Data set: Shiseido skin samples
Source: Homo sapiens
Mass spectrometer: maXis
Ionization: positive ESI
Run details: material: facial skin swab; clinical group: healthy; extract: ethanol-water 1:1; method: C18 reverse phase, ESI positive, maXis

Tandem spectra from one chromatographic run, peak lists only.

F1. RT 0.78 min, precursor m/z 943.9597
strong (>30%): 717.6678 814.9365 707.1177 815.2979 321.9225 744.7236 821.6465 430.8820
medium (5-30%): 828.2031 271.2982 370.3512 631.4355

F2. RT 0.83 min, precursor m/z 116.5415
strong (>30%): 113.9607

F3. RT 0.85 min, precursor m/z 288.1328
strong (>30%): 228.1249 250.9128 203.9117 157.0823 158.0749 268.2364 243.0639 242.1528 244.9686 241.0441 270.0781 271.0214 286.1051
medium (5-30%): 186.1701

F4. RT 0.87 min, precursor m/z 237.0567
strong (>30%): 209.0695 191.0582
medium (5-30%): 219.0555 209.1149 165.0085 210.0842 189.0431 151.1479 179.0234 118.0907 151.0201 221.0592 231.1734 115.0224

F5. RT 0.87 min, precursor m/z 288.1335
strong (>30%): 242.1359 228.1227 148.0578 107.0843 95.0860
medium (5-30%): 181.0517 241.0337 180.9743 241.0583 103.0575 229.1275 269.1606 199.0882 166.9362

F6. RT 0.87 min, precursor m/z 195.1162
strong (>30%): 158.9665 133.0830 176.9796 107.0683
medium (5-30%): 135.0436 167.0911 89.0578 181.8369

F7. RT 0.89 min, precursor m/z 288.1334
strong (>30%): 228.1240 242.1425
medium (5-30%): 264.9755 157.0820 148.0549 102.0437 95.0881 246.9404 269.0127 201.0092 118.0954 259.0523 243.0280 241.0298

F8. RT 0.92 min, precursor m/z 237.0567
strong (>30%): 219.0522 209.0695 191.0508 212.9390 220.0482
medium (5-30%): 207.0540 151.0347 189.0421 151.0583 211.0745 133.0179 163.1085 209.2438 166.8844

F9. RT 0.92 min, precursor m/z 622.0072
strong (>30%): 475.9934 157.0806 542.0118 349.9955 526.9063 289.9445 191.9606 539.9990 331.9514 267.9447 393.9767 287.9429 518.9129 276.8971

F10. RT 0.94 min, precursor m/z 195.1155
strong (>30%): 176.9823 89.0576
medium (5-30%): 133.0872 175.9753 151.1111 177.1157 166.9936

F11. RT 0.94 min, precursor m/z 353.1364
strong (>30%): 237.0661 191.0583 219.0532 216.0273 307.1378 219.0674
medium (5-30%): 351.2363 317.9262 157.0812 298.8671 217.1051 308.9155 341.8953 209.0550

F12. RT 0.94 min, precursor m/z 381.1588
strong (>30%): 209.0618 284.0071 245.0706 247.1008 293.1010 101.0568 364.9083 330.9159 157.0865 376.2206
medium (5-30%): 321.0173
